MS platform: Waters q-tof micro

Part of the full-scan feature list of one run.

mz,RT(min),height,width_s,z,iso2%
104.107,0.57,5.0e4,2,1,-
246.170,0.57,2.8e4,3,1,2
153.139,0.57,1.5e4,2,1,-
123.056,0.58,6.2e4,2,1,-
114.092,0.61,1.6e4,3,1,-
171.150,0.64,1.4e4,2,1,-
384.772,0.70,2.0e4,3,2,-
304.301,0.80,1.2e4,3,-,-
149.024,0.91,2.2e4,4,-,-
398.328,0.92,1.4e4,4,1,6
326.379,1.04,1.3e4,3,1,-
242.285,1.05,1.8e4,3,1,-
400.343,1.12,4.0e4,3,1,5
426.359,1.16,4.5e4,3,1,5
496.341,1.19,2.0e4,3,1,7
402.359,1.20,1.4e4,3,1,7
638.310,1.22,2.2e4,3,-,-
682.363,1.24,3.1e4,4,1,9
654.333,1.24,2.0e4,3,1,8
675.262,1.24,1.7e4,5,1,18
637.307,1.24,5.8e4,4,-,-
270.316,1.37,1.6e4,3,1,3
563.420,1.41,1.2e6,3,1,6
184.074,1.41,1.3e5,3,1,-
1147.815,1.41,3.3e4,3,1,23
1125.834,1.41,1.7e4,2,1,24
585.402,1.42,1.1e5,5,1,7
601.375,1.43,3.1e4,5,1,15
524.372,1.57,1.3e4,3,1,6
228.196,1.62,2.1e4,3,1,-
408.309,1.62,1.4e4,3,-,-
424.283,1.62,1.3e4,5,1,12
175.149,1.62,1.3e4,3,1,-
250.178,1.63,1.2e4,3,1,-
228.196,1.73,1.5e4,3,-,-
538.388,1.81,2.3e4,3,1,7
803.543,2.21,1.3e4,3,1,17
413.266,2.22,5.0e4,4,1,5
391.285,2.22,3.2e4,3,1,-
149.024,2.22,8.8e4,3,1,-
